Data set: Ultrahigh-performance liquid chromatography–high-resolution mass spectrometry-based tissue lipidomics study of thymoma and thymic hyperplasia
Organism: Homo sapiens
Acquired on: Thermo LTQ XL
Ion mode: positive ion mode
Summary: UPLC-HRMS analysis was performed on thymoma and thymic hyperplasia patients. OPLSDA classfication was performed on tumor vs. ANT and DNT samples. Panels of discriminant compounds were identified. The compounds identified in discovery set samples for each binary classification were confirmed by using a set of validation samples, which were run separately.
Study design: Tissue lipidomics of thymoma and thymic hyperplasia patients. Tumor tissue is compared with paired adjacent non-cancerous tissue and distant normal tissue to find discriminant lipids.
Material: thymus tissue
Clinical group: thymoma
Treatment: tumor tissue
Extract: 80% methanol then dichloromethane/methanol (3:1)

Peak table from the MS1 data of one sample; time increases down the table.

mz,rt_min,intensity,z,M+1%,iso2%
922.722,15.54,2.7e4,1,54,19
710.627,15.54,2.0e4,1,44,-
764.675,15.55,6.9e4,1,39,10
833.840,15.55,3.1e4,1,46,15
790.690,15.57,4.8e4,1,42,12
762.658,15.57,2.9e4,1,49,-
676.657,15.57,9.9e3,1,37,-
980.273,15.59,1.1e4,1,61,53
816.705,15.60,8.6e4,1,33,7
788.674,15.60,4.4e4,1,44,-
695.700,15.60,3.7e4,1,44,-
843.727,15.60,3.5e4,1,39,-
968.824,15.60,1.8e4,-,-,-
744.651,15.60,1.4e4,1,56,-
240.268,15.62,1.8e4,-,-,-
699.593,15.62,1.2e4,1,50,-
898.723,15.62,1.1e4,-,-,-
586.590,15.64,4.1e4,1,32,-
577.601,15.64,3.7e4,1,31,-
619.611,15.64,3.1e4,1,32,-
691.705,15.64,2.4e4,1,49,-
966.808,15.64,1.9e4,1,65,-
1005.796,15.64,1.3e4,1,76,28
830.662,15.66,8.8e4,1,40,11
268.300,15.66,4.5e4,1,10,-
534.559,15.66,2.6e4,1,29,-
639.674,15.66,1.2e4,1,28,-
1059.807,15.67,1.5e4,1,60,-
612.605,15.67,1.2e4,1,42,-
593.596,15.69,6.7e4,1,30,-
842.720,15.69,2.5e4,-,-,-
132.101,15.71,9.1e4,-,-,-
100.111,15.71,1.3e4,-,-,-
724.642,15.71,1.0e4,-,-,-
962.835,15.72,1.7e4,1,62,19
864.762,15.72,1.4e4,-,-,-
104.982,15.72,1.4e4,-,-,-
101.868,15.76,1.6e4,-,-,-
750.658,15.76,1.3e4,-,-,-
588.606,15.76,1.0e4,1,53,-
130.086,15.78,1.5e4,-,-,-
970.840,15.78,1.3e4,1,61,-
561.569,15.78,1.2e4,1,35,-
864.742,15.78,1.2e4,-,-,-
116.106,15.79,1.4e4,-,-,-
250.956,15.81,4.0e4,-,-,-
858.728,15.81,1.6e4,1,51,-
330.336,15.81,1.4e4,-,-,-
868.737,15.81,1.4e4,-,-,-
840.705,15.81,1.1e4,-,-,-
832.712,15.83,1.4e4,1,59,-
948.339,15.85,3.1e4,1,82,65
866.721,15.85,1.4e4,1,64,-
895.756,15.85,1.2e4,-,-,-
920.769,15.86,1.0e5,1,50,14
892.738,15.86,8.0e4,1,50,-
102.258,15.86,1.1e4,-,-,-
969.828,15.86,1.1e4,-,-,-
436.341,15.88,8.9e4,-,-,-
139.122,15.88,2.1e4,-,-,-
827.688,15.88,1.2e4,1,72,23
712.643,15.90,4.3e4,1,42,9
1017.795,15.90,9.9e3,1,79,23
118.086,15.91,9.8e4,-,-,-
740.674,15.91,5.6e4,1,41,-
766.690,15.93,9.9e4,1,42,9
738.659,15.93,6.0e4,1,41,-
920.825,15.93,4.8e4,-,-,-
900.738,15.97,1.2e4,1,53,-
1033.827,15.98,1.4e4,1,66,-
145.169,16.00,6.5e4,1,4,-
921.828,16.00,2.6e4,-,-,-
946.840,16.04,4.3e4,1,58,18
946.783,16.04,4.2e4,1,56,18
918.752,16.04,3.6e4,1,52,-
892.794,16.04,3.5e4,1,56,28
103.111,16.05,9.3e4,-,-,-
1061.824,16.05,6.3e4,1,59,20
116.143,16.05,5.3e4,-,-,-
820.726,16.05,1.3e4,-,-,-
143.154,16.05,9.9e3,-,-,-
588.606,16.07,4.1e4,1,37,-
693.720,16.07,2.0e4,1,50,-
614.621,16.07,1.3e4,1,36,-
726.658,16.07,1.1e4,1,48,-
880.716,16.12,7.1e4,1,59,17
908.746,16.12,5.1e4,1,54,18
752.674,16.12,4.0e4,1,42,-
1037.821,16.12,2.0e4,1,67,-
205.085,16.12,1.1e4,-,-,-
915.680,16.12,1.1e4,1,56,-
102.533,16.14,6.8e4,-,-,-
102.645,16.14,4.3e4,-,-,-
1022.358,16.14,3.0e4,1,77,71
899.706,16.14,2.0e4,1,55,-
783.767,16.15,1.5e4,1,44,-
972.798,16.15,1.3e4,1,89,-
944.766,16.17,2.7e4,1,70,-
847.717,16.19,1.1e5,1,63,18
846.730,16.19,4.3e4,-,-,-
869.696,16.19,1.3e4,1,48,-
125.107,16.20,1.9e4,-,-,-
802.762,16.20,1.7e4,1,48,-
847.819,16.20,1.4e4,1,59,-
103.111,16.22,1.0e5,-,-,-
778.690,16.22,7.2e4,1,38,5
806.722,16.22,6.8e4,-,-,-
1045.826,16.22,1.0e4,1,81,34
171.149,16.24,4.3e4,-,-,-
324.216,16.25,7.3e4,-,-,-
804.705,16.25,3.8e4,1,50,6
104.106,16.25,2.5e4,-,-,-
882.752,16.25,1.8e4,1,46,39
130.158,16.25,1.7e4,-,-,-
857.815,16.25,1.4e4,1,47,-
910.783,16.25,1.2e4,1,69,-
858.752,16.25,1.1e4,1,60,-
832.736,16.27,3.7e4,1,53,12
974.813,16.27,2.9e4,1,63,22
856.737,16.27,1.7e4,1,52,-
884.769,16.27,1.3e4,-,-,-
740.675,16.29,5.6e4,1,46,8
102.309,16.29,2.0e4,-,-,-
105.424,16.29,1.4e4,-,-,-
823.676,16.32,1.3e4,1,33,-
849.691,16.39,1.4e4,1,58,-
1070.345,16.41,6.5e4,1,51,23
1068.345,16.41,5.8e4,1,97,-
785.784,16.41,4.7e4,1,52,13
917.695,16.41,2.2e4,1,62,-
1096.375,16.41,2.1e4,1,87,84
830.842,16.41,1.7e4,1,47,-
812.802,16.41,1.4e4,-,-,-
820.719,16.41,1.3e4,-,-,-
102.869,16.42,1.1e5,-,-,-
102.980,16.42,3.1e4,-,-,-
925.771,16.42,1.1e4,1,36,-
198.739,16.42,1.0e4,-,-,-
871.790,16.44,1.5e4,-,-,-
871.717,16.44,1.5e4,1,49,-
196.855,16.44,1.4e4,-,-,-
198.737,16.44,1.0e4,-,-,-
901.722,16.45,4.9e4,1,51,21
875.707,16.45,3.3e4,1,47,-
811.799,16.45,2.1e4,-,-,-
953.833,16.45,1.8e4,1,33,-
925.834,16.45,1.4e4,-,-,-
896.681,16.45,1.4e4,1,66,-
896.863,16.45,1.3e4,1,52,42
891.682,16.45,1.2e4,1,69,23
900.813,16.45,1.1e4,-,-,-
100.089,16.45,1.0e4,-,-,-
946.782,16.47,6.3e4,1,62,-
870.729,16.47,3.4e4,-,-,-
870.790,16.47,2.3e4,1,43,-
924.770,16.47,1.7e4,-,-,-
118.086,16.48,9.6e4,1,4,-
754.690,16.50,4.0e4,1,40,-
804.777,16.50,1.8e4,1,72,20
849.836,16.50,1.6e4,1,48,19
174.160,16.55,1.1e5,-,-,-
103.111,16.55,1.0e5,-,-,-
912.799,16.55,7.5e4,1,58,17
105.424,16.55,1.1e4,-,-,-
832.738,16.57,1.1e5,1,44,-
976.830,16.57,1.0e5,1,66,19
325.219,16.57,1.0e4,-,-,-
102.533,16.58,7.7e4,-,-,-
102.645,16.58,4.7e4,-,-,-
105.648,16.58,4.6e4,-,-,-
105.759,16.58,2.7e4,-,-,-
927.736,16.58,1.4e4,1,74,20
910.782,16.60,1.0e4,-,-,-
1143.366,16.62,2.0e4,1,75,62
1142.364,16.63,1.6e4,-,-,-
768.706,16.65,1.0e5,1,44,11
851.708,16.65,1.8e4,1,51,-
872.719,16.68,7.8e4,-,-,-
898.858,16.68,3.3e4,1,71,-
955.844,16.68,2.2e4,-,-,-
198.735,16.68,2.1e4,-,-,-
904.810,16.68,1.5e4,-,-,-
874.897,16.68,9.8e3,-,-,-
872.707,16.70,4.1e4,1,64,30
196.858,16.70,3.4e4,-,-,-
823.741,16.70,2.0e4,-,-,-
901.849,16.70,1.9e4,-,-,-
926.773,16.70,1.8e4,-,-,-
847.720,16.70,1.7e4,-,-,-
198.742,16.70,1.5e4,-,-,-
872.525,16.70,1.3e4,1,80,-
283.741,16.71,3.3e4,-,-,-
224.699,16.71,2.5e4,-,-,-
198.739,16.71,2.0e4,-,-,-
218.446,16.71,1.8e4,-,-,-
224.950,16.71,1.5e4,2,34,-
873.042,16.71,1.5e4,-,-,-
855.742,16.71,1.5e4,-,-,-
225.202,16.71,1.2e4,-,-,-
965.511,16.71,1.2e4,-,-,-
873.111,16.71,1.2e4,2,128,-
872.499,16.71,1.1e4,2,117,-
218.321,16.71,1.1e4,-,-,-
873.100,16.71,1.1e4,2,96,-
103.093,16.73,1.1e5,-,-,-
877.722,16.73,8.1e4,1,53,15
903.736,16.73,4.5e4,1,64,30
196.856,16.73,4.3e4,-,-,-
873.719,16.73,3.8e4,1,39,-
218.195,16.73,3.6e4,2,24,-
873.863,16.73,3.5e4,-,-,-
893.697,16.73,2.7e4,1,73,25
919.711,16.73,1.9e4,1,79,-
881.753,16.73,1.8e4,1,63,-
900.926,16.73,1.2e4,-,-,-
873.169,16.73,1.0e4,2,145,-
872.477,16.73,1.0e4,2,145,-
195.122,16.73,9.7e3,-,-,-
899.762,16.74,8.0e4,-,-,-
899.824,16.74,5.6e4,-,-,-
813.815,16.74,3.7e4,1,44,15
100.313,16.74,3.6e4,-,-,-
198.737,16.74,2.7e4,-,-,-
273.493,16.74,2.0e4,-,-,-
794.942,16.74,1.8e4,-,-,-
429.117,16.74,1.7e4,-,-,-
872.991,16.74,1.5e4,-,-,-
956.862,16.74,1.4e4,1,58,-
873.051,16.74,1.4e4,-,-,-
900.907,16.74,1.1e4,-,-,-
898.637,16.74,1.1e4,3,92,-
916.792,16.74,1.0e4,-,-,-
872.562,16.74,9.8e3,3,241,-
238.094,16.77,1.0e4,-,-,-
858.875,16.78,1.1e4,-,-,-
977.832,16.82,1.2e4,-,-,-
978.845,16.83,1.0e5,1,60,20
103.130,16.83,2.5e4,-,-,-
105.648,16.83,2.0e4,-,-,-
130.086,16.83,1.2e4,-,-,-
102.757,16.86,8.3e4,-,-,-
102.869,16.86,5.1e4,-,-,-
912.798,16.86,3.6e4,1,62,-
105.872,16.86,3.6e4,-,-,-
105.983,16.86,2.0e4,-,-,-
940.829,16.86,1.6e4,1,78,-
324.216,16.88,6.1e4,1,16,-
436.341,16.88,4.6e4,1,27,-
929.752,16.88,1.2e4,1,81,-
430.407,16.88,1.1e4,-,-,-
115.122,16.90,2.4e4,-,-,-
100.314,16.91,8.5e4,-,-,-
879.808,16.93,1.9e4,-,-,-
103.316,16.96,8.8e4,-,-,-
875.702,16.96,3.4e4,1,50,-
900.713,16.96,3.1e4,1,84,-
900.897,16.96,2.7e4,-,-,-
901.715,16.96,2.2e4,-,-,-
900.942,16.96,1.6e4,1,81,-
901.836,16.97,7.5e4,-,-,-
875.875,16.97,4.9e4,-,-,-
904.843,16.97,3.7e4,-,-,-
198.730,16.97,3.4e4,-,-,-
875.674,16.97,2.7e4,-,-,-
902.746,16.97,1.7e4,-,-,-
874.414,16.97,1.6e4,-,-,-
875.159,16.97,1.6e4,2,120,-
874.441,16.97,1.4e4,-,-,-
221.915,16.97,1.4e4,-,-,-
900.591,16.97,1.3e4,3,200,-
601.462,16.97,1.2e4,-,-,-
874.496,16.97,1.1e4,-,-,-
901.766,16.99,6.3e4,1,81,30
218.699,16.99,5.3e4,2,29,-
875.715,16.99,5.2e4,1,23,-
905.752,16.99,4.3e4,1,64,-
875.846,16.99,4.1e4,-,-,-
273.493,16.99,3.6e4,-,-,-
225.203,16.99,2.9e4,-,-,-
218.950,16.99,2.7e4,-,-,-
904.798,16.99,2.5e4,-,-,-
875.620,16.99,2.3e4,3,92,-
875.585,16.99,1.8e4,3,118,-
875.949,16.99,1.8e4,-,-,-
218.824,16.99,1.8e4,-,-,-
958.876,16.99,1.8e4,-,-,-
225.705,16.99,1.7e4,-,-,-
225.453,16.99,1.7e4,-,-,-
874.550,16.99,1.7e4,2,99,-
875.130,16.99,1.6e4,2,117,-
212.195,16.99,1.4e4,-,-,-
874.512,16.99,1.4e4,2,115,-
875.068,16.99,1.3e4,2,120,-
922.731,16.99,1.3e4,-,-,-
874.471,16.99,1.2e4,2,170,-
680.477,16.99,1.2e4,-,-,-
932.856,16.99,1.1e4,-,-,-
283.741,17.00,4.7e4,-,-,-
875.911,17.00,3.2e4,-,-,-
198.737,17.00,2.8e4,-,-,-
875.656,17.00,2.4e4,-,-,-
429.114,17.00,1.9e4,-,-,-
874.522,17.00,1.7e4,2,126,-
883.771,17.00,1.4e4,1,62,-
874.483,17.00,1.4e4,2,147,-
874.460,17.00,1.4e4,-,-,-
857.770,17.00,1.3e4,-,-,-
875.195,17.00,1.3e4,3,146,-
901.002,17.00,1.2e4,-,-,-
877.271,17.00,1.1e4,-,-,-
874.732,17.02,1.0e5,1,42,12
900.756,17.02,6.9e4,-,-,-
196.856,17.02,5.2e4,-,-,-
900.744,17.02,5.2e4,1,68,39
900.868,17.02,4.5e4,1,47,-
874.683,17.02,4.0e4,1,62,-
849.749,17.02,3.9e4,-,-,-
848.811,17.02,3.9e4,1,52,45
100.537,17.02,3.9e4,-,-,-
895.711,17.02,3.5e4,1,73,-
874.919,17.02,3.0e4,1,73,-
853.725,17.02,2.2e4,1,51,-
848.717,17.02,2.1e4,-,-,-
848.830,17.02,1.8e4,-,-,-
601.483,17.02,1.2e4,-,-,-
241.378,17.02,1.1e4,-,-,-
577.462,17.02,1.0e4,-,-,-
875.098,17.02,9.8e3,2,148,-
900.843,17.03,9.0e4,1,63,-
902.854,17.03,5.7e4,1,43,-
874.941,17.03,3.2e4,-,-,-
874.642,17.03,2.7e4,-,-,-
198.732,17.03,2.7e4,-,-,-
874.692,17.03,2.5e4,-,-,-
928.872,17.03,1.8e4,-,-,-
856.774,17.03,1.5e4,-,-,-
900.965,17.03,1.3e4,-,-,-
902.902,17.03,1.3e4,-,-,-
102.091,17.05,7.0e4,-,-,-
879.737,17.05,7.0e4,1,64,24
921.726,17.05,2.0e4,-,-,-
928.787,17.06,1.4e4,-,-,-
102.981,17.08,6.0e4,-,-,-
502.290,17.08,1.4e4,-,-,-
103.092,17.09,3.0e4,-,-,-
978.844,17.09,1.6e4,1,60,-
890.838,17.11,1.1e4,-,-,-
914.814,17.12,7.9e4,1,52,-
980.861,17.12,5.1e4,1,78,23
436.340,17.12,4.3e4,-,-,-
942.845,17.12,3.5e4,1,55,18
896.767,17.12,1.2e4,-,-,-
116.143,17.14,4.8e4,-,-,-
101.872,17.14,1.6e4,-,-,-
324.216,17.16,6.8e4,-,-,-
125.107,17.17,1.0e4,-,-,-
526.291,17.20,7.3e4,1,21,-
544.338,17.20,4.4e4,1,21,-
748.525,17.20,1.2e4,-,-,-
904.878,17.22,2.4e4,-,-,-
1178.942,17.22,1.3e4,-,-,-
957.863,17.24,6.1e4,1,27,24
100.761,17.24,3.2e4,-,-,-
196.856,17.24,3.0e4,-,-,-
902.698,17.24,1.5e4,-,-,-
877.084,17.24,1.3e4,-,-,-
903.020,17.24,1.1e4,-,-,-
903.850,17.25,7.2e4,-,-,-
1152.925,17.25,7.0e4,1,68,28
196.859,17.25,4.1e4,-,-,-
219.203,17.25,3.3e4,2,26,-
877.740,17.25,2.9e4,1,38,-
903.730,17.25,2.6e4,1,84,-
273.493,17.25,2.4e4,-,-,-
219.454,17.25,1.9e4,-,-,-
603.501,17.25,1.8e4,1,46,-
225.957,17.25,1.4e4,-,-,-
877.053,17.25,1.3e4,-,-,-
198.727,17.25,1.2e4,-,-,-
877.065,17.25,1.1e4,-,-,-
965.465,17.25,1.1e4,-,-,-
877.777,17.27,9.9e4,1,34,12
103.540,17.27,8.1e4,-,-,-
881.753,17.27,5.8e4,1,56,23
879.836,17.27,3.5e4,-,-,-
897.728,17.27,2.8e4,1,42,-
198.735,17.27,2.5e4,-,-,-
877.701,17.27,2.2e4,-,-,-
225.707,17.27,2.2e4,2,47,-
860.783,17.27,9.8e3,-,-,-
876.838,17.28,1.0e5,1,83,33
876.754,17.28,9.4e4,1,59,26
876.861,17.28,5.0e4,-,-,-
907.766,17.28,4.1e4,1,57,28
903.773,17.28,3.8e4,1,77,24
876.709,17.28,3.2e4,1,70,-
876.633,17.28,2.3e4,3,83,-
903.880,17.28,2.0e4,1,59,97
876.995,17.28,1.8e4,-,-,-
794.921,17.28,1.6e4,-,-,-
